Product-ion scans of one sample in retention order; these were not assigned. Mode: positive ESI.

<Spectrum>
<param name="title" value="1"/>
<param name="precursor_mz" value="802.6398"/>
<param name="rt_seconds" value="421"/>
<mzs>744.5895 184.0730 774.5935 603.5313 185.0766 775.5907 774.6238 770.5908 775.6221 800.0362 791.5319 186.0794 768.5889 775.5240 787.6094 769.6149 769.5844</mzs>
<intensities>100.0 56.8 12.2 12.2 11.4 7.7 5.9 5.1 4.4 4.1 4.1 2.5 2.4 2.3 2.1 2.1 2.1</intensities>
</Spectrum>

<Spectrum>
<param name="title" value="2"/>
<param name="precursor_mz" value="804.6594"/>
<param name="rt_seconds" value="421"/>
<mzs>746.6044 184.0727 804.6565</mzs>
<intensities>100.0 18.1 17.2</intensities>
</Spectrum>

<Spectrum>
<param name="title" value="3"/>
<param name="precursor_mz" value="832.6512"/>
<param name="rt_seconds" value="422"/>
<mzs>774.6003 812.6124 184.0734 832.6620 506.3609 528.3488 529.3465 507.3613 629.5472 813.6074 524.3757 689.9624 690.4514 630.5510 649.5097 773.5386 649.5353 124.9986 547.3207 829.9390 793.4918 773.5003 604.5426 689.9489 546.3475 524.3495 813.4898 810.6022</mzs>
<intensities>100.0 88.1 47.2 32.3 14.9 14.6 10.8 10.6 9.5 8.8 7.1 5.7 5.4 5.4 4.6 4.0 3.9 3.7 3.4 2.6 2.6 2.5 2.2 2.1 2.1 2.1 2.1 2.1</intensities>
</Spectrum>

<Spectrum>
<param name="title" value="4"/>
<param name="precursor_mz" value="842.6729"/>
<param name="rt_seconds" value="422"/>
<mzs>786.5946 184.0726 783.5228 739.4580 782.5069 782.4824 784.5969 784.6254 825.4561 659.5626 834.5887 768.5597 680.6473 651.5461</mzs>
<intensities>100.0 32.9 25.0 22.0 21.4 15.0 13.0 10.3 8.6 7.5 6.1 2.7 2.5 2.5</intensities>
</Spectrum>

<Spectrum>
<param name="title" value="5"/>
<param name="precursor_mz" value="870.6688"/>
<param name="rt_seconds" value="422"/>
<mzs>812.6135 870.6667 184.0737</mzs>
<intensities>100.0 13.5 10.2</intensities>
</Spectrum>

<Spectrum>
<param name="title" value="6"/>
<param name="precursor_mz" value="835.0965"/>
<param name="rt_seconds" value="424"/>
<mzs>651.5309 775.5242 629.5507 776.5291 835.0970 146.9823 813.6185 652.5359 184.0734 812.6144 814.6152 491.2527</mzs>
<intensities>100.0 95.4 19.9 11.1 10.0 7.4 7.0 7.0 6.8 5.0 3.8 3.2</intensities>
</Spectrum>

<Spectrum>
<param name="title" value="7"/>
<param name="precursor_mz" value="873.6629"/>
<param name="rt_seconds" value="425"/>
<mzs>873.6514 815.6224 184.0730 814.6169 185.0772 835.5981 186.0774 870.8159</mzs>
<intensities>100.0 50.2 12.7 10.6 3.1 1.2 1.2 1.1</intensities>
</Spectrum>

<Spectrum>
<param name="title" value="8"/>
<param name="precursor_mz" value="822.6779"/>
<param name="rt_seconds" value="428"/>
<mzs>764.6060 184.0735 763.6030 185.0762 763.5235 639.5334</mzs>
<intensities>100.0 43.9 14.2 4.1 2.2 2.1</intensities>
</Spectrum>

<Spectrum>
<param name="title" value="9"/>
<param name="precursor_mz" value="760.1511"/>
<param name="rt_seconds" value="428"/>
<mzs>184.0739 125.0003 741.6254</mzs>
<intensities>100.0 4.0 3.8</intensities>
</Spectrum>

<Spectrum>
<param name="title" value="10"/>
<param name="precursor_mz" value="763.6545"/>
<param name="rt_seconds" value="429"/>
<mzs>184.0740 185.0769 761.1532 125.0006</mzs>
<intensities>100.0 33.6 10.1 4.2</intensities>
</Spectrum>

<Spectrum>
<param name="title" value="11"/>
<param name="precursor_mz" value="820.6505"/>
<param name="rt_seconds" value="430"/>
<mzs>762.6002 184.0741</mzs>
<intensities>100.0 18.5</intensities>
</Spectrum>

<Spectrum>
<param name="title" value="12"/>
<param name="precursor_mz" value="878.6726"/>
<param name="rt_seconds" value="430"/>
<mzs>820.6207 878.6720 184.0735</mzs>
<intensities>100.0 19.1 11.5</intensities>
</Spectrum>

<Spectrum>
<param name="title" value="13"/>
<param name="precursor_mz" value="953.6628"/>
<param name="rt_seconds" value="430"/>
<mzs>759.6376 953.6625 184.0735</mzs>
<intensities>100.0 21.7 16.3</intensities>
</Spectrum>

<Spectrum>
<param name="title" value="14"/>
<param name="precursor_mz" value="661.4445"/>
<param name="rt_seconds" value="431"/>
<mzs>605.3773 549.3124 493.2472 437.1805 605.4128 437.1891 549.2805 549.3391</mzs>
<intensities>100.0 68.4 35.6 27.2 9.2 5.4 4.0 4.0</intensities>
</Spectrum>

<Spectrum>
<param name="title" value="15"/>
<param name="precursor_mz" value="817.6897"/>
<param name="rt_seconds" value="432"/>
<mzs>759.6354 184.0745 465.3437 799.6685</mzs>
<intensities>100.0 34.2 3.2 2.3</intensities>
</Spectrum>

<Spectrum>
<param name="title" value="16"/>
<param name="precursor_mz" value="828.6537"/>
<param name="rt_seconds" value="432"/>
<mzs>770.6064 184.0734 769.4844 796.6246 361.2729 629.5422 818.6129 810.5692</mzs>
<intensities>100.0 25.5 4.0 3.7 2.4 2.3 2.2 2.2</intensities>
</Spectrum>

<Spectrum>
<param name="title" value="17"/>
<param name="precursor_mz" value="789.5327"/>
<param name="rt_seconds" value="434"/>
<mzs>184.0744 185.0774 787.0817 125.0013 525.3737 86.0990 524.3705</mzs>
<intensities>100.0 36.9 15.0 4.9 2.6 2.4 2.0</intensities>
</Spectrum>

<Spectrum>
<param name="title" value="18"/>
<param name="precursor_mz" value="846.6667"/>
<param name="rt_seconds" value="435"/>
<mzs>788.6149 846.6599 184.0750</mzs>
<intensities>100.0 19.9 11.7</intensities>
</Spectrum>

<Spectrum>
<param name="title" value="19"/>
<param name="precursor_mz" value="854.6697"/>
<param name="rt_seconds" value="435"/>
<mzs>796.6194 854.6706 184.0740 579.5353 720.5556</mzs>
<intensities>100.0 15.8 11.4 3.5 3.2</intensities>
</Spectrum>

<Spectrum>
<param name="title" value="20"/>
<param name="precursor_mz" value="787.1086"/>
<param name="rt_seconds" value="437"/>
<mzs>184.0739 185.0768 768.6465 125.0001</mzs>
<intensities>100.0 15.2 4.2 3.3</intensities>
</Spectrum>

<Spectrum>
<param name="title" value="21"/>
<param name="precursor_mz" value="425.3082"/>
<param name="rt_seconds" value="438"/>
<mzs>425.3083 239.0052 262.2463 162.9480 278.9890 262.2590 180.9608</mzs>
<intensities>100.0 32.2 19.5 15.3 12.0 7.8 3.2</intensities>
</Spectrum>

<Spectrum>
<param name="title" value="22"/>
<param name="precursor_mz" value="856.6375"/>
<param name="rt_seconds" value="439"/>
<mzs>856.6420 798.6316 184.0741 722.5570</mzs>
<intensities>100.0 85.8 20.9 1.8</intensities>
</Spectrum>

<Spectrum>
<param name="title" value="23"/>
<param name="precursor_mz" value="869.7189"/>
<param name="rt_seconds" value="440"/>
<mzs>811.6671 184.0743 869.7171</mzs>
<intensities>100.0 16.8 13.4</intensities>
</Spectrum>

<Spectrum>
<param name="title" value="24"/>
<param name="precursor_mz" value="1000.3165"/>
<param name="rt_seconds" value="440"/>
<mzs>965.2486 371.1016 355.0710 429.0886 373.0996 445.1200 372.1028 357.0686 431.0865 447.1181 356.0717 430.0885 341.0169 281.0518 446.1202 505.1071 503.1067 504.1064 342.0199 343.0156 267.0002 282.0543 283.0486 521.1410 223.0646 519.1408 520.1428 299.0622</mzs>
<intensities>100.0 92.1 89.0 56.3 46.5 46.2 44.5 43.9 40.5 40.4 38.1 32.7 26.3 26.0 24.5 24.5 22.3 17.5 12.6 11.7 9.6 9.4 9.2 8.4 8.4 7.4 7.2 6.9</intensities>
</Spectrum>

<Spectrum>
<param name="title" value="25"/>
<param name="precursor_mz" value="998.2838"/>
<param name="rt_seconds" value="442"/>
<mzs>998.2838 371.1012 355.0693 429.0885 445.1193 963.2521 503.1081 281.0517 341.0161 519.1381 223.0651 415.0368 297.0807 266.9992 359.0280 947.2144 299.0605 774.5751 221.0852 285.0086 784.5048 489.0677 725.1606 804.6230</mzs>
<intensities>100.0 17.8 15.5 13.3 11.7 10.9 6.1 4.7 4.1 2.5 1.3 1.3 1.1 1.1 1.0 0.7 0.7 0.6 0.6 0.6 0.6 0.6 0.5 0.5</intensities>
</Spectrum>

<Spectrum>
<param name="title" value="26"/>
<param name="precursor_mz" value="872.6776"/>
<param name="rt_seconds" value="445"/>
<mzs>814.6296 184.0735 439.2679 219.1739 855.6002</mzs>
<intensities>100.0 18.4 4.6 3.3 2.1</intensities>
</Spectrum>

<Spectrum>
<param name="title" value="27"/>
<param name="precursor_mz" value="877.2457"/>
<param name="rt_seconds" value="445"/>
<mzs>877.2424 795.6369 184.0757 59.0634 577.5122 185.0791 818.6603 603.5355 817.5328 795.6732 765.5146 797.6475 603.5089</mzs>
<intensities>100.0 12.4 9.7 7.2 3.8 2.6 2.2 1.3 1.0 1.0 1.0 0.7 0.6</intensities>
</Spectrum>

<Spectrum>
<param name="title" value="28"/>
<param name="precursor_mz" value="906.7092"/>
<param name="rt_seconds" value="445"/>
<mzs>848.6494 821.6482 906.7064 184.0741 824.6176</mzs>
<intensities>100.0 16.9 11.3 6.9 3.7</intensities>
</Spectrum>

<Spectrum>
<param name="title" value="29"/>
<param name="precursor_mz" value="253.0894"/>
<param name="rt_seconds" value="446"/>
<mzs>195.0360 116.9682 59.0634 253.0900 134.9762 152.9875 114.9537 88.9384</mzs>
<intensities>100.0 76.4 38.3 12.1 4.9 4.3 3.8 3.7</intensities>
</Spectrum>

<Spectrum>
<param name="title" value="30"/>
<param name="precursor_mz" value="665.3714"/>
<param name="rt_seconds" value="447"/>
<mzs>567.2591 623.3224 665.3735 511.2031 215.1439 361.0943 279.1157 315.1371 549.2526 159.0799 353.1863 271.2050 493.1948 417.1620 177.0890 297.1239 215.0862 605.3342 241.0620 305.0336 541.3573 259.0690 609.3163 503.2952 335.1817</mzs>
<intensities>100.0 66.7 52.1 19.9 18.0 8.9 8.7 6.3 6.2 6.1 5.7 5.5 5.2 5.2 5.2 5.0 4.8 4.4 4.2 3.9 2.9 2.8 2.7 2.3 2.2</intensities>
</Spectrum>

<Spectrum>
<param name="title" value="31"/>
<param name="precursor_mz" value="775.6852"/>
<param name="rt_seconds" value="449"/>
<mzs>184.0741 185.0767 186.0780 757.6468 125.0002 773.1690</mzs>
<intensities>100.0 29.6 11.0 6.1 2.5 2.3</intensities>
</Spectrum>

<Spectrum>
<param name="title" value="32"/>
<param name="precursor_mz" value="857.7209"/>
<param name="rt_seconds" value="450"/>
<mzs>799.6660 184.0739 857.7171 797.6328</mzs>
<intensities>100.0 18.9 18.5 2.9</intensities>
</Spectrum>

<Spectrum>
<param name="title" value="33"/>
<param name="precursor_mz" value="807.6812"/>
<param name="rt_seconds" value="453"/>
<mzs>749.6230 184.0732 748.5643 748.6141 624.5695 624.6108 748.6417 666.6011 185.0767 666.5827</mzs>
<intensities>100.0 24.1 17.9 15.1 10.7 5.8 5.1 3.8 3.1 2.8</intensities>
</Spectrum>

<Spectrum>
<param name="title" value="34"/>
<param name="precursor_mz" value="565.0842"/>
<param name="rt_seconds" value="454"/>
<mzs>371.0544 195.0381 329.0103 310.9952 565.0853 268.9388 116.9680</mzs>
<intensities>100.0 26.0 19.1 5.8 3.4 3.3 2.6</intensities>
</Spectrum>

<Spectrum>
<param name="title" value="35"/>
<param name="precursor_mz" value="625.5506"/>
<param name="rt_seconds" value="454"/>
<mzs>625.5458 59.0635 237.0816 195.0379 431.1050 431.1933 59.0867</mzs>
<intensities>100.0 35.0 5.5 3.2 2.7 2.4 0.9</intensities>
</Spectrum>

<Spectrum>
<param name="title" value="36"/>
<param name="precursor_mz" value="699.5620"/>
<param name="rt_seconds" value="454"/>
<mzs>699.5634 601.5134 579.5338 59.0632 639.1606 657.1726 601.4872 120.9658</mzs>
<intensities>100.0 93.7 62.5 18.8 10.9 9.8 4.7 3.2</intensities>
</Spectrum>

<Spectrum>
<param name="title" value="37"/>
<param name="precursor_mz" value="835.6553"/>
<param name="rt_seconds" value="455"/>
<mzs>835.6657 776.5912 652.5990 777.6456 656.6168 818.6755 184.0731 821.6559 822.6495</mzs>
<intensities>100.0 23.2 13.1 2.1 1.0 0.6 0.6 0.6 0.5</intensities>
</Spectrum>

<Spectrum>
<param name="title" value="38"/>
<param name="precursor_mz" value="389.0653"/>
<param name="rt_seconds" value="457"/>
<mzs>195.0361 116.9681 371.0543 389.0660 134.9781 152.9897</mzs>
<intensities>100.0 29.2 19.1 7.9 4.4 2.2</intensities>
</Spectrum>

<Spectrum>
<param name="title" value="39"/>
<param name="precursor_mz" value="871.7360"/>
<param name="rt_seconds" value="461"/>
<mzs>813.6808 184.0734 871.7347</mzs>
<intensities>100.0 17.6 13.3</intensities>
</Spectrum>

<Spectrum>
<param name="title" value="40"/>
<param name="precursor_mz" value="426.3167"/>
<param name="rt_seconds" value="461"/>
<mzs>426.3165 417.3162 162.9456 240.0437 264.2659 136.9323</mzs>
<intensities>100.0 29.0 16.9 11.7 9.2 4.4</intensities>
</Spectrum>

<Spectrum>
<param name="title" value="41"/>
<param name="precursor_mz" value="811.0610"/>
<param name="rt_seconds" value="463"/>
<mzs>751.5753 627.5845 750.5737 626.5786 587.5965 184.0728</mzs>
<intensities>100.0 57.2 15.0 10.7 3.1 2.2</intensities>
</Spectrum>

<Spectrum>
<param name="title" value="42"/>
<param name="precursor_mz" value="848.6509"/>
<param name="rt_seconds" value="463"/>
<mzs>848.6468 790.6459 184.0730 789.5648 789.6728 665.5698</mzs>
<intensities>100.0 41.0 14.4 3.3 2.1 1.1</intensities>
</Spectrum>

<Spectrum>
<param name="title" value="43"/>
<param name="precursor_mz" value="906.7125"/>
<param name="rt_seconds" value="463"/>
<mzs>848.6464 906.6993 184.0735</mzs>
<intensities>100.0 17.5 12.3</intensities>
</Spectrum>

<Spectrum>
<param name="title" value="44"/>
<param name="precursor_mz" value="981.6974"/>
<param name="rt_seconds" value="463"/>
<mzs>787.6658 981.6889 184.0728</mzs>
<intensities>100.0 25.7 12.6</intensities>
</Spectrum>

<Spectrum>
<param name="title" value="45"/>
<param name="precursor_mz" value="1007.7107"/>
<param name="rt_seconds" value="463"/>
<mzs>813.6803 1007.7023 184.0734</mzs>
<intensities>100.0 27.1 12.6</intensities>
</Spectrum>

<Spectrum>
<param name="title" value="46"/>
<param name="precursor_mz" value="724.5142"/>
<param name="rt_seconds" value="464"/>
<mzs>724.5110 664.4525 608.3831 642.5102 59.0639 496.2738 663.4390 607.4023 552.3340 495.2543 60.0613 552.3119 551.3362</mzs>
<intensities>100.0 39.5 14.3 11.5 6.4 6.3 5.3 2.8 2.4 2.3 2.0 1.1 0.8</intensities>
</Spectrum>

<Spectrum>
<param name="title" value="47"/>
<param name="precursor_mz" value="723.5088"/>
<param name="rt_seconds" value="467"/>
<mzs>723.5073 641.5079 663.4568 59.0637 551.3298 663.4946 413.8118 607.3804 339.2836</mzs>
<intensities>100.0 33.4 7.0 3.6 1.1 1.0 1.0 0.9 0.7</intensities>
</Spectrum>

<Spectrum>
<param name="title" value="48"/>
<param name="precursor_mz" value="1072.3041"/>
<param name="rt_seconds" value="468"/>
<mzs>1072.3041 371.1011 355.0704 1037.2623 429.0877 445.1196 503.1027 281.0542 877.6819 341.0201 878.6858 577.1255 299.0648 1021.2381 519.1400 297.0812 267.0014 415.0364 389.1078 223.0626 359.0225 221.0831 741.1849 285.0159</mzs>
<intensities>100.0 13.4 12.3 9.8 9.1 9.0 3.7 2.7 2.7 2.3 1.9 1.4 1.2 1.1 1.0 1.0 0.9 0.9 0.8 0.8 0.7 0.6 0.6 0.5</intensities>
</Spectrum>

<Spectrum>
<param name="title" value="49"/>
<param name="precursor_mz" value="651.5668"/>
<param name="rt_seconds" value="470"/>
<mzs>651.5583 195.0358 59.0626 457.3084 116.9669 569.4485 569.4752 109.1055</mzs>
<intensities>100.0 29.4 20.9 16.8 8.5 6.4 4.8 0.7</intensities>
</Spectrum>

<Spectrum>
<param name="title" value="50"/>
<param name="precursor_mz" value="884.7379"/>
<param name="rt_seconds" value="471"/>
<mzs>826.6628 824.6666 184.0727</mzs>
<intensities>100.0 11.6 8.9</intensities>
</Spectrum>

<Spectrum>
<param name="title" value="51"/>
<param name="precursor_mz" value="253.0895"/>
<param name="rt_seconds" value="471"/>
<mzs>195.0370 116.9688 59.0636 253.0913 134.9791 88.9374 114.9524 152.9907</mzs>
<intensities>100.0 75.5 35.4 11.1 6.0 5.0 3.8 3.2</intensities>
</Spectrum>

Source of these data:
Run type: pooled QC
Method: positive ion mode
Dataset: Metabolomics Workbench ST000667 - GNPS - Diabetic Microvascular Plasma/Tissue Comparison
